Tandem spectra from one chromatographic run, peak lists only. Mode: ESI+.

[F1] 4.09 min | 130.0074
strong (>30%): 97.0050 122.0167 125.0041 130.0058
medium (5-30%): 83.0834 88.9814 99.0092 102.0147 106.9895 107.0114 115.0189 116.0014

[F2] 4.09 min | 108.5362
strong (>30%): 87.0021 95.0090 95.9988 99.9504 100.1105

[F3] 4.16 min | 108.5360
strong (>30%): 87.0043 96.0111
medium (5-30%): 91.0103 105.0122

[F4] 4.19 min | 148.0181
strong (>30%): 148.0178
medium (5-30%): 97.0086 102.0145 122.0050 123.9642 129.0179 129.9309 130.0083 134.0105

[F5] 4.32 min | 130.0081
strong (>30%): 80.9939 87.0067 88.9505 97.0060 106.0178 116.0008 120.0240 125.0039 130.0083
medium (5-30%): 113.9626 115.0189

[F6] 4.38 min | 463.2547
strong (>30%): 323.1849 341.1959
medium (5-30%): 81.0714 119.0882 127.0400 133.1024 161.1315 179.1463 197.1535 201.1595 237.1452 271.1240 287.1666 305.1739 306.1845 324.1881 342.1983 359.2091

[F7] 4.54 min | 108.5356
strong (>30%): 87.0072 95.0117 96.0077 97.0272

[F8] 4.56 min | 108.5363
strong (>30%): 77.9990 87.0057 96.0087
medium (5-30%): 98.9766

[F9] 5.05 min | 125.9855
strong (>30%): 84.9598
medium (5-30%): 102.9687

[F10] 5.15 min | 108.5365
strong (>30%): 98.5102
medium (5-30%): 77.5016 87.0043 89.5060 95.6416 96.0075 97.5167 105.0143
weak (<5%): 87.5055 95.6758

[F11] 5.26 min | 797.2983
strong (>30%): 395.1667 425.1222
medium (5-30%): 395.0703 396.1686 426.1255
weak (<5%): 397.1774 403.1357

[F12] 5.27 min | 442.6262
strong (>30%): 401.0726 431.1123 440.1212
medium (5-30%): 147.1257 163.0358 262.9170 264.0462 281.8459 290.8904 336.8163 339.0616 373.0894 388.0117 395.9689 397.8510 416.8520 420.0911 424.1259

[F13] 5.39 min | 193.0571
strong (>30%): 135.0424 138.0322 140.8492 152.0306 169.0485 170.0407 171.0408 179.0453 184.0542 188.9532 190.0630 193.0591
medium (5-30%): 128.9530 134.9409 149.0055 154.9732 157.0629 185.0614

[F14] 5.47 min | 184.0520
strong (>30%): 161.0367 170.0421 179.0483 182.0482
medium (5-30%): 97.9695 118.9417 133.9785 139.0427 141.9566 152.0303 153.0304 159.9655 161.0595 165.1675 165.8005 170.1948 171.0422 175.8871

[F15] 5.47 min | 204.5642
strong (>30%): 170.0438 173.0485 179.0501 182.0514 192.0406
medium (5-30%): 116.9967 142.9804 160.0187 161.0339 170.0216 170.0718 172.0224 184.9666 191.9733 192.0683 193.0573 200.0786 201.0604

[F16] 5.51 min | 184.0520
strong (>30%): 113.9638 141.9579 142.9864 159.9679 161.0349 170.0430 179.0485 182.0533
medium (5-30%): 111.9596 115.9667 117.9647 128.0638 143.0272 170.0046 172.9671 174.9857 176.1151 181.0428

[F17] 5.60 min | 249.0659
strong (>30%): 151.1539 181.0037 196.0066 198.0644 212.0630 224.7482 226.0253 226.0474 228.0448 229.0266 235.0113 235.0549 237.0358 238.0541 238.0830 247.0505
medium (5-30%): 156.9922 179.0309

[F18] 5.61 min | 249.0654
strong (>30%): 109.9712 119.0444 166.0146 177.9921 179.0194 184.9728 195.0135 197.0312 202.0131 215.0188 218.0180 219.0421 226.8183 228.0433 235.0496 236.0614 237.9988 238.0302

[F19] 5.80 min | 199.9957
strong (>30%): 140.9608 176.0139 176.0471 176.9690 185.0443 194.0516 194.9890 199.9981
medium (5-30%): 89.0621 137.0023 170.0231 174.9547 175.9743 189.0131 193.0606 196.0471 196.8926 197.0481

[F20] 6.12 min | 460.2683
strong (>30%): 119.0844 415.2092 460.2676
medium (5-30%): 129.0524 135.0796 147.0662 281.1344 416.2124
weak (<5%): 88.0400 120.0866 136.0835 217.1190 272.8840 306.9005 329.7951 415.0578 421.3692 434.8466

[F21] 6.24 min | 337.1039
strong (>30%): 337.1036
medium (5-30%): 300.9345 321.2251 335.2632
weak (<5%): 86.0546 117.9958 125.0963 161.0409 219.1616 254.1373 267.1440 279.0793 291.9375 303.9212 308.9137 312.8538 325.8794 326.9249

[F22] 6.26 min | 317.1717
strong (>30%): 317.1729
medium (5-30%): 149.0625 223.8897 258.8774 286.8807 287.0754
weak (<5%): 107.0305 175.0587 187.0629 198.0673 243.0683 260.9139 260.9747 269.9222 272.8885 285.0899 311.9046 314.9827

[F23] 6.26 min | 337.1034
strong (>30%): 337.1043
medium (5-30%): 121.8315 123.0769 163.1458 239.9316 267.9527 276.8669 286.8803 291.1897 291.9101 292.9448 308.9066 312.1935 312.9323 314.8853 314.9167 315.8915 335.2681

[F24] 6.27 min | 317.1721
strong (>30%): 317.1702
medium (5-30%): 149.0585 194.9093 264.9244
weak (<5%): 105.0338 145.0356 149.0305 208.0838 214.9048 223.1770 228.9311 248.7816 253.9718 263.9217 266.8980 273.9993 288.9162 296.1543

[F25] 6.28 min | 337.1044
strong (>30%): 337.1039
medium (5-30%): 133.0862 202.1342 206.0380 229.0852 269.9243 276.9070 290.8846 294.9333 295.8933 297.8755 304.9618 306.9629 312.9181 313.9225 314.9278 319.2833 335.1875

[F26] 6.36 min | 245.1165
strong (>30%): 131.0495 189.0531 245.1199
medium (5-30%): 130.0717 133.0475 144.9928 175.0415 184.9532 185.0547 189.0202 190.0524 197.9234 198.0016 213.0944 226.2182 230.9138 235.9473 236.0854

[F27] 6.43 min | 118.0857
strong (>30%): 118.0857
medium (5-30%): 116.9712 117.9625 118.1068 118.1228

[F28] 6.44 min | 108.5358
strong (>30%): 98.5125
medium (5-30%): 85.0266 94.4300
weak (<5%): 87.0013

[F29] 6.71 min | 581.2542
strong (>30%): 581.2596
medium (5-30%): 236.2187 437.3064
weak (<5%): 97.1016 209.0800 263.2343 278.1072 326.8134 329.8845 349.1510 355.1356 374.8055 421.8492 458.4836 472.7061 486.8020 504.9703 563.2595

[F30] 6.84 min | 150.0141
strong (>30%): 150.0137
medium (5-30%): 89.0606 92.9518 110.0752 122.0188 130.9675 132.0051 140.9445 146.0274

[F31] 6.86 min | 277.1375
strong (>30%): 156.0350 234.9529 277.1384
medium (5-30%): 81.0687 118.0277 130.9999 149.0131 166.0560 201.0092 203.0242 212.9250 219.0123 223.7431 235.9352 245.0396 252.0166 256.1087 275.2761

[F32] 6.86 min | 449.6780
strong (>30%): 449.6765
medium (5-30%): 76.0398 84.0452 130.0453 188.0472 197.0604 243.0454 243.1245 259.1091 266.1190 274.1089 309.9069 412.1534 412.6658 413.2789 418.6661 433.6689 441.6730

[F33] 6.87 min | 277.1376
strong (>30%): 277.1367
medium (5-30%): 131.0044 156.0352 234.9509
weak (<5%): 93.0689 147.0392 149.0143 165.0383 167.0243 177.0057 203.0224 205.1244 213.9220 217.0350 229.9910 232.1422 233.0343 257.9610

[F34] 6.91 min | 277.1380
strong (>30%): 156.0342 275.2762 277.1365
medium (5-30%): 99.9866 131.0058 149.0108 195.9166 198.9585 213.9198 213.9892 216.9757 217.9790 223.1360 223.9274 234.0422 234.9465 253.9238 261.9586

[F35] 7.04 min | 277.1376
strong (>30%): 277.1362
medium (5-30%): 130.9961 133.0999 156.0367 158.9996 177.0031 178.9728 203.0221 206.9756 207.0184 213.9197 229.9915 232.9302 234.9516 243.9482 252.9617 253.0200 263.0286

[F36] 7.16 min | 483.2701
strong (>30%): 311.2576 312.2641
medium (5-30%): 97.0992 156.0323 310.8627 311.3700 355.4328 360.8406 375.3901 388.2206 398.8322 420.3294 428.8458 435.8487 446.8627 460.8289 460.9832 464.8745

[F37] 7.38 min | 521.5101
strong (>30%): 184.0739
medium (5-30%): 125.0001 166.0666 174.9469 193.1289 244.1059 246.9986 384.8848 429.1469 467.1970 473.9204 474.8162 480.8870 483.4771 486.7915 498.5045 500.2815 507.4946

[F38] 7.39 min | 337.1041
strong (>30%): 337.1010
medium (5-30%): 105.0328 137.1009 167.0862 238.8736 263.9288 269.8743 289.1245 294.9175 297.8989 299.9113 306.8849 312.9314 315.0392 321.2342 322.3655 323.3769 326.8914

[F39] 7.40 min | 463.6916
strong (>30%): 463.6964
medium (5-30%): 84.0435 130.0499 186.0727 273.1047 314.0984 317.8557 335.2574 351.1675 368.9064 369.3734 399.6853 416.1561 426.1812 436.1550 448.1757 459.2224 460.2220

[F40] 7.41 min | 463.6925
strong (>30%): 130.0485 463.6935
medium (5-30%): 84.0428 177.0351 335.2577 380.8449 383.6603 396.2813 399.1771 399.6780 412.1817 425.1773 426.1746 426.6778 447.6771 456.1886 459.2156 460.2181

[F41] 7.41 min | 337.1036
strong (>30%): 337.1035
medium (5-30%): 165.0781 227.9476 258.9082 260.9437 281.9142 289.9166 292.9137 293.8882 294.9511 307.1533 308.9077 312.9427 318.2928 319.8973 320.9914 328.9175 331.2195

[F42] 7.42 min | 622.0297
strong (>30%): 622.0314
medium (5-30%): 241.0660 316.0802 349.9786 355.1476 371.3709 391.1999 407.8544 411.8313 458.1306 477.9965 501.2557 518.8913 536.3329 540.0049 566.0551 568.2753 576.9811

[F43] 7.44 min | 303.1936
strong (>30%): 303.1919
medium (5-30%): 92.9867 127.0995 186.0238 196.9008 201.0558 202.1632 223.9192 233.9442 237.8807 258.9298 263.8907 265.9060 269.9255 270.7830 270.9083 276.2573 290.0778

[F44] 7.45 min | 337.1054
strong (>30%): 337.1034
medium (5-30%): 151.0949 178.9044 258.9057 286.8862 291.1968 294.8961 294.9191 296.9092 299.9031 302.8576 306.8514 308.3788 308.9032 314.9338 329.0023 331.2133 335.2538

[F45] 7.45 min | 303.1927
strong (>30%): 303.1888
medium (5-30%): 86.0687 171.1380 199.9906 202.9518 221.1903 232.0721 242.1354 259.0883 260.9103 261.8055 262.0921 266.1053 269.9316 270.1201 272.8655 290.9005 299.8999

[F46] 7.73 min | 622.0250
strong (>30%): 622.0289
medium (5-30%): 155.1852 270.9843 309.9496 333.8692 349.9683 367.0294 399.3606 432.3772 441.8633 449.8504 476.9745 502.9696 513.9316 516.7888 583.0660 591.7269 594.2637

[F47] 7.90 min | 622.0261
strong (>30%): 622.0256
medium (5-30%): 163.1445 189.9089 274.9314 287.9397 350.8701 389.0865 404.0569 428.8356 430.1750 438.3493 487.3177 502.4866 505.8151 530.0190 536.2688 563.2319 568.8363

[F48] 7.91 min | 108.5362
strong (>30%): 87.0052 96.0079 104.0350 105.0132
medium (5-30%): 77.9968

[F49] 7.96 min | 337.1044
strong (>30%): 337.1054
medium (5-30%): 107.0860 213.9777 229.0796 234.9662 243.0973 266.9466 271.2093 278.1021 287.0859 288.9204 293.8962 306.1545 307.9052 312.7909 325.1033 326.1845 331.0246

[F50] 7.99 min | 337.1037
strong (>30%): 337.1018
medium (5-30%): 121.0997 190.9036 221.8582 260.0511 260.9685 265.8978 269.9154 273.8788 294.2069 298.0809 306.8926 308.9026 314.1590 315.1762 319.0176 319.1393 324.0875

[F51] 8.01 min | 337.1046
strong (>30%): 337.1050
medium (5-30%): 139.9994 204.0285 219.0767 248.0314 258.8967 267.9568 290.9059 291.9113 296.0832 301.2304 308.0838 315.1053 316.0899 320.1909 320.2348 324.1204 331.2224

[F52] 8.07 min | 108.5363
strong (>30%): 96.0066 98.0148
medium (5-30%): 87.0033 96.0681 100.0219

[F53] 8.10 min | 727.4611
strong (>30%): 727.4594
weak (<5%): 161.1366 248.9402 281.2535 336.8835 344.8071 362.2155 498.2531 535.2573 540.4560 572.4188 609.2437 614.7906 615.1793 670.2234 681.3585 724.5110 725.3282

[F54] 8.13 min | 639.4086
strong (>30%): 639.4079
weak (<5%): 151.9625 287.6813 292.2354 354.6635 357.8630 390.8627 428.8354 441.8185 445.8492 482.7163 485.3893 502.5244 509.5324 522.7858 553.2957 636.4155 636.4586

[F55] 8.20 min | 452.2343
strong (>30%): 285.0986 452.2354
medium (5-30%): 89.0606 115.0416 127.0422 180.0704 209.0539 221.1029 257.8825 267.0936 286.1085 324.1165 333.1135 347.0134 355.7807 363.0248 370.8878 388.8867

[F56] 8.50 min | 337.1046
strong (>30%): 337.1063
medium (5-30%): 153.0994 175.1313 199.0237 203.9369 243.1008 259.0936 288.8953 293.8153 299.9061 302.9360 305.8740 308.9217 311.8395 314.9161 315.9005 320.9061 335.2447

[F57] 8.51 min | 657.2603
strong (>30%): 597.2405 657.2607
medium (5-30%): 259.0376 278.1708 379.2527 436.8063 485.1458 496.1585 497.1784 555.1729 555.2871 557.7769 569.2219 575.7142 578.9236 598.2368 601.2795 625.1981

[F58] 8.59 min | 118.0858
strong (>30%): 118.0862
medium (5-30%): 76.9369

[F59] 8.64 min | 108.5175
strong (>30%): 87.0019 96.0112
medium (5-30%): 97.0261 98.0103 99.9458

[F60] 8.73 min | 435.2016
strong (>30%): 435.2000
medium (5-30%): 230.0944 231.0886 233.1310 235.1076 267.8385 323.8100 325.9204 332.1605 348.8734 352.8587 367.8778 369.9687 378.8406 384.9723 396.3529 400.9579 418.3639

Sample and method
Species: Citrus sinensis
Mass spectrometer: maXis 4G
Preparation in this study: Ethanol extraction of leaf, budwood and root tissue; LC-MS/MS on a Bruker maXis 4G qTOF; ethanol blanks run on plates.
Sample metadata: setting: orchard grove; material: Leaf; extract: ethanol; disease rating: 1.5; health: Survivor; strain: Parson Brown scion; genotype: rootstock Sour Orange
Dataset: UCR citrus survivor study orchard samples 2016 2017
